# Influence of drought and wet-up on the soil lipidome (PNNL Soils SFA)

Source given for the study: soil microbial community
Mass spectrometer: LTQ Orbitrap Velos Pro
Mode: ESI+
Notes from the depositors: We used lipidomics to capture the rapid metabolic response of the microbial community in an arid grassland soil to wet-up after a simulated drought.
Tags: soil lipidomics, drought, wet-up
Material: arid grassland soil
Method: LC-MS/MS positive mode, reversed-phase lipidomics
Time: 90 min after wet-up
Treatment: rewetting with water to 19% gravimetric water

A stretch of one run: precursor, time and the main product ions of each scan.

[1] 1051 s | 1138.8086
-----
  625.261;47
  643.488;210
  661.392;999
  675.432;60
  1120.805;154
-----

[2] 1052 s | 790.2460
-----
  132.102;379
  146.931;73
  177.216;63
  183.018;60
  184.073;999
  231.139;63
  242.275;61
  300.286;60
  355.072;83
  511.857;65
  519.482;68
  600.201;65
  674.639;65
  787.099;72
-----

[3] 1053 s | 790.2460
-----
  281.062;79
  341.168;43
  355.184;96
  371.163;128
  429.117;183
  445.198;150
  503.163;503
  519.224;97
  633.653;118
  722.401;55
  731.647;47
  740.268;93
  741.207;380
  755.124;348
  758.816;61
  771.753;251
  772.698;999
  773.747;63
-----

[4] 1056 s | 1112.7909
-----
  592.462;32
  625.455;56
  643.434;383
  647.334;34
  661.417;999
  675.404;98
  679.528;30
  1094.788;241
-----

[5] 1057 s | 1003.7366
-----
  99.918;295
  143.070;999
  161.006;315
  210.972;393
  260.285;416
  274.333;333
  300.879;405
  346.748;342
  534.640;325
  678.491;489
-----

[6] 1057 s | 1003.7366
-----
  548.588;42
  565.640;66
  575.954;42
  725.381;112
  890.770;46
  927.869;79
  934.741;53
  935.746;74
  944.838;86
  945.854;85
  949.950;45
  957.974;46
  967.852;218
  969.063;50
  971.798;100
  984.771;249
  985.779;999
  986.998;169
-----

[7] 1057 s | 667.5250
-----
  211.118;114
  267.229;112
  269.250;476
  285.311;169
  303.348;158
  337.299;83
  379.362;330
  397.406;156
  410.423;101
  439.407;118
  457.421;109
  495.495;329
  513.525;683
  543.316;64
  593.575;446
  631.451;88
  648.637;240
  649.621;999
-----

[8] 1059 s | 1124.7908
-----
  592.386;46
  625.448;60
  643.411;471
  647.491;31
  661.407;999
  959.815;50
  1106.844;271
-----

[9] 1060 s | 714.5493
-----
  104.106;201
  168.078;37
  184.073;999
  282.279;35
  452.312;38
  555.494;117
  573.503;192
  660.588;58
  678.605;119
  696.628;158
-----

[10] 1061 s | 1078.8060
-----
  496.472;38
  609.412;171
  627.453;999
  641.585;39
  1042.864;64
  1060.872;310
  1061.716;73
-----

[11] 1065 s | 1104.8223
-----
  609.485;199
  627.441;999
  641.559;35
  655.317;53
  973.891;33
  1046.824;222
  1068.959;79
  1072.730;49
  1086.871;433
-----

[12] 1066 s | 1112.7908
-----
  592.465;41
  625.487;57
  629.421;68
  643.451;488
  647.408;161
  657.454;97
  661.467;999
  675.451;204
  947.826;37
  1094.874;280
-----
